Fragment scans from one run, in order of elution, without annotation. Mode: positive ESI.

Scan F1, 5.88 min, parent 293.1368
119.0856;18,159.1169;20,166.1225;18,187.1114;20,229.1225;23
247.1329;25,275.1283;32,276.1253;20,276.1599;17,293.1368;100

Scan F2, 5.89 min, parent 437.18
89.0600;95,107.0857;49,133.0862;50,311.1639;47,357.1700;76
373.1661;49,375.1813;78,385.1650;64,403.1769;100,421.1919;63

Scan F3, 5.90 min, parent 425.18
119.0854;46,281.1540;41,299.1642;43,327.1584;50,345.1700;85
363.1808;62,373.1659;87,385.1658;54,391.1373;52,391.1798;100

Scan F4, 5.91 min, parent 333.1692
119.0859;17,241.1591;18,259.1316;18,269.1531;25,287.1637;25
288.1626;17,297.1476;18,315.1586;33,316.1588;20,333.1688;100

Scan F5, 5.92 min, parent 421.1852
89.0598;26,339.1595;20,357.1704;25,359.1862;27,387.1373;24
387.1866;24,403.1774;26,404.1710;23,405.1464;25,421.1834;100

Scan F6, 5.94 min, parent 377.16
107.0856;12,119.0858;11,313.1429;19,315.1585;17,331.1542;17
343.1548;15,359.1481;25,360.1433;12,361.1648;20,377.1562;100

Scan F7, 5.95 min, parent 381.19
255.1377;46,257.1538;42,301.1424;69,317.1378;43,317.1745;45
319.1541;68,329.1377;58,347.1486;100,365.1588;88,381.1914;94

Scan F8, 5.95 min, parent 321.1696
109.0650;24,159.1172;21,171.1167;22,257.1533;31,275.1644;28
285.1489;25,303.1220;23,303.1586;40,304.1573;24,321.1686;100

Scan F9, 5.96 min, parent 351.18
119.0856;37,271.1331;34,287.1640;35,289.1436;38,317.1382;52
317.1750;33,333.1328;38,333.1700;46,335.1490;67,351.1792;100

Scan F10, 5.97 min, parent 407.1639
297.1478;19,315.1591;18,327.1579;17,343.1542;21,345.1699;23
373.1660;20,389.1540;27,389.2023;18,391.1791;17,407.1672;100

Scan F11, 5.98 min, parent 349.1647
243.1385;20,257.1536;20,285.1482;31,303.1591;27,313.1427;32
315.1590;24,331.1541;43,332.1526;21,333.1699;30,349.1634;100

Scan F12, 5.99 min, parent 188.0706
105.0697;9,132.0808;28,143.0853;17,144.0810;36,159.0682;100
160.0759;55,161.0599;18,161.0964;14,170.0603;21,188.0705;79

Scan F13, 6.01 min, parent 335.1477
145.1011;20,159.1167;20,243.1389;26,271.1326;29,289.1432;23
317.1381;39,317.1747;28,318.1722;26,319.1540;25,335.1472;100

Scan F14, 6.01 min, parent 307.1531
107.0855;17,121.1011;13,145.1015;14,159.1171;17,173.1326;15
201.1281;14,243.1380;18,261.1481;19,289.1422;33,307.1518;100

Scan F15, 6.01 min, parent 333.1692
107.0857;18,121.1012;18,145.1013;19,171.1171;16,183.1165;17
269.1533;27,287.1642;26,315.1585;41,316.1587;21,333.1689;100

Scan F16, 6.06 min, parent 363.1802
171.1170;15,299.1645;23,303.1587;14,317.1756;14,327.1594;19
345.1336;17,345.1684;22,346.1702;19,347.1498;20,363.1796;100

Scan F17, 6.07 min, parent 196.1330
93.0701;9,107.0856;9,109.1014;9,137.0959;9,150.0913;9
151.1120;8,178.1226;97,179.1067;15,179.1261;15,196.1333;100

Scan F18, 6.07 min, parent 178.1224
91.0543;16,94.0652;5,119.0492;47,120.0526;5,133.1010;3
178.1226;100

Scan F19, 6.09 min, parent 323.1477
157.1016;25,217.1231;31,231.1382;36,259.1324;33,277.1435;28
289.1432;33,305.1374;51,305.1736;30,307.1538;40,323.1468;100

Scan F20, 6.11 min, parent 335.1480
171.1167;20,229.1223;21,271.1335;26,273.1481;20,289.1437;34
317.1382;31,317.1745;26,318.1734;21,319.1540;25,335.1465;100

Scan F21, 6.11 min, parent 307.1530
145.1013;18,219.9625;20,240.1960;16,243.1364;16,247.9565;22
261.1490;18,261.9721;22,289.1428;27,290.1421;15,307.1519;100

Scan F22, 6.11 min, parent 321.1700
109.0646;16,159.1173;19,187.1115;16,215.1429;19,257.1544;28
275.1644;19,285.1481;22,303.1586;36,304.1574;18,321.1683;100

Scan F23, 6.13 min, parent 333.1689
107.0853;19,121.1012;17,145.1014;19,171.1164;20,227.1436;20
269.1534;26,287.1635;36,315.1585;57,316.1588;24,333.1683;100

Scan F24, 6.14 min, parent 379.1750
297.1483;35,299.1631;35,315.1585;36,317.1381;29,317.1744;35
343.1545;33,345.1701;50,361.1648;45,363.1839;39,379.1729;100

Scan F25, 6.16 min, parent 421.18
119.0855;23,171.1167;26,341.1758;24,357.1691;26,359.1852;24
387.1829;29,403.1731;30,405.1548;27,405.1927;22,421.1832;100

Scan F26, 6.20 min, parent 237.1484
105.0699;10,119.0856;18,133.1011;10,159.1170;19,163.0764;12
177.1272;15,181.0860;12,192.1386;10,219.1379;27,237.1485;100

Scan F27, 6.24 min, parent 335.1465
145.1012;21,243.1380;22,271.1326;27,271.1699;22,289.1429;35
299.1640;24,317.1383;32,317.1744;36,319.1534;23,335.1465;100

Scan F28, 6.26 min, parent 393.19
313.1424;30,329.1374;26,329.1741;35,331.1529;40,347.1496;27
359.1472;50,375.1379;32,375.1862;26,377.1577;59,393.1889;100

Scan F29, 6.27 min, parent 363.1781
81.0702;16,157.1012;15,171.1163;15,299.1632;24,301.1425;17
317.1744;16,345.1702;26,346.1694;16,347.1493;19,363.1788;100

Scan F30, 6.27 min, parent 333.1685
121.1010;17,133.1010;14,159.1166;14,227.1435;13,269.1533;16
287.1635;23,288.1598;16,315.1197;14,315.1583;36,333.1680;100

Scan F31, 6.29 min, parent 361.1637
95.0857;7,145.1014;7,157.1015;8,255.1380;9,269.1535;8
297.1484;9,299.1634;7,315.1586;12,343.1541;20,361.1630;100

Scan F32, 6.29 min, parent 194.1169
107.0492;4,107.0854;3,135.0440;53,135.0801;2,135.1164;4
136.0473;6,149.0960;2,194.1174;100

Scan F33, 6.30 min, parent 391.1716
149.0234;100,150.0268;12,157.1011;5,167.0339;9,257.1274;7
285.1490;5,327.1588;6,373.1623;7,374.1664;5,391.1740;30

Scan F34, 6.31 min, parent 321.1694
133.1012;18,159.1169;17,161.0958;15,243.1382;18,257.1540;28
261.1464;15,275.1639;24,285.1487;21,303.1582;36,321.1684;100

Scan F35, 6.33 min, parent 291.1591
119.0855;25,131.0857;23,133.1012;23,159.1168;23,171.1165;26
185.1325;26,227.1431;27,245.1538;40,273.1484;39,291.1573;100

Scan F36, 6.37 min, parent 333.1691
107.0855;15,157.1011;17,159.1170;14,171.1167;13,269.1530;19
287.1641;22,288.1610;16,315.1586;34,316.1572;17,333.1683;100

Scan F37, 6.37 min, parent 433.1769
95.0493;22,95.0858;20,107.0857;26,109.0650;22,171.1169;21
369.1693;22,371.1853;24,387.1797;20,415.1766;28,433.1817;100

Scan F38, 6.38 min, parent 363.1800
157.1013;18,271.1688;16,299.1638;26,317.1740;18,327.1584;20
329.1373;18,345.1698;35,346.1695;18,347.1486;25,363.1788;100

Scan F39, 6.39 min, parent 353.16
133.1009;33,159.1171;32,171.1170;34,230.1405;37,245.1536;38
273.1482;56,291.1585;61,319.1535;100,335.1473;37,337.1638;77

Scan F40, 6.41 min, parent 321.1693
145.1011;13,157.1016;13,159.1174;13,257.1544;23,261.1483;28
275.1639;22,285.1482;17,287.1283;14,303.1583;33,321.1684;100

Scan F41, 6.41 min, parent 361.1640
95.0855;9,119.0856;10,197.1327;9,269.1535;11,297.1483;12
315.1589;13,343.1537;21,344.1514;10,344.1900;11,361.1627;100

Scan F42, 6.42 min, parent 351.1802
271.1342;36,287.1635;35,289.1434;40,315.1581;36,317.1379;43
317.1747;40,333.1699;42,335.1487;62,335.1861;33,351.1790;100

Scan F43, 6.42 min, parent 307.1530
101.0596;23,119.0856;20,121.1011;18,145.1011;19,151.0751;23
159.1166;22,261.1479;19,289.1431;39,289.1790;22,307.1522;100

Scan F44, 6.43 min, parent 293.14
107.0856;26,145.1015;27,205.1225;24,229.1229;35,247.1316;30
275.1279;34,275.1642;25,276.1614;26,277.1424;23,293.1367;100

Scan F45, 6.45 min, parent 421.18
109.0648;29,341.1730;32,357.1698;26,359.1868;32,369.1707;39
387.1429;25,387.1844;34,403.1695;34,405.1972;35,421.1799;100

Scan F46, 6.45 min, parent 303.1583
105.0698;18,119.0856;16,157.1016;15,171.1173;16,194.9402;17
197.1325;16,212.9511;16,257.1534;32,285.1480;22,303.1576;100

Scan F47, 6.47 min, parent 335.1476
243.1371;27,271.1370;29,271.1664;33,273.1482;27,299.1631;25
317.1372;45,317.1741;43,318.1737;29,319.1540;39,335.1465;100

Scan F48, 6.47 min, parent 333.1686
119.0856;14,133.1011;14,145.1013;12,171.1165;14,227.1431;12
269.1530;25,287.1646;17,315.1583;28,316.1573;17,333.1683;100

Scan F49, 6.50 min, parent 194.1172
107.0492;4,135.0440;55,135.1169;4,136.0472;6,194.1175;100

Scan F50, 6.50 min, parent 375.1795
105.0700;10,157.1010;10,171.1171;12,269.1534;11,311.1638;15
329.1752;11,330.1726;10,335.1471;10,357.1687;21,375.1787;100

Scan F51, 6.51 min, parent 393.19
119.0856;39,145.1011;39,313.1433;52,329.1746;43,331.1538;48
359.1515;44,359.1871;40,375.1798;40,377.1567;73,393.1869;100

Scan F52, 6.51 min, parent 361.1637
95.0856;9,119.0856;8,145.1015;9,157.1016;9,269.1534;10
297.1485;14,315.1590;16,325.1428;9,343.1541;16,361.1629;100

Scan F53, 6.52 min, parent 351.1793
271.1336;39,287.1629;43,289.1428;43,315.1582;45,317.1380;48
317.1749;64,333.1696;62,335.1483;82,335.1855;66,351.1784;100

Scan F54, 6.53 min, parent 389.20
81.0700;13,83.0492;11,95.0854;16,107.0854;12,109.1012;15
119.0858;14,371.1858;17,372.1849;11,373.1655;11,389.1946;100

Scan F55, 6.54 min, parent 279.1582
99.0440;33,149.0233;25,149.0962;23,159.1173;22,173.1324;23
215.1430;20,219.1383;24,233.1536;27,261.1473;42,279.1577;100

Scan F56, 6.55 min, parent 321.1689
84.9598;19,161.0959;19,243.1383;20,257.1525;27,261.1479;20
275.1635;24,285.1478;20,303.1584;41,304.1581;22,321.1683;100

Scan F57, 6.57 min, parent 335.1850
159.1171;29,271.1357;25,271.1693;30,289.1430;28,289.1794;24
317.1378;35,317.1745;44,318.1738;36,319.1529;30,335.1840;100

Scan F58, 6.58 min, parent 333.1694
105.0700;21,107.0858;20,109.1012;19,227.1436;18,269.1531;20
287.1636;23,315.1584;37,315.1958;19,316.1581;20,333.1683;100

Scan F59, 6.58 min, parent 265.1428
87.0442;100,119.0857;15,159.1166;16,187.1115;17,191.0705;47
205.1216;17,219.1377;17,229.1228;22,247.1322;47,265.1418;52

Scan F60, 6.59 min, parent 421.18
157.1014;35,341.1741;35,357.1690;32,359.1855;33,369.1702;35
385.1642;27,387.1823;44,403.1740;31,405.1911;28,421.1766;100

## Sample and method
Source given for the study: environmental samples
Acquired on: Q Exactive
Study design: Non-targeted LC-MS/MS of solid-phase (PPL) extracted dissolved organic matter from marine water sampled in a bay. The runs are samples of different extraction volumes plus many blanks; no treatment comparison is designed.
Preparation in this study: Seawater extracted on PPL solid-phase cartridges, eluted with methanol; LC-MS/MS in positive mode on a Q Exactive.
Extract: PPL solid-phase extraction
Method: positive mode
Material: seawater dissolved organic matter
Title: Marine DOM Hawaii K-Bay Survey
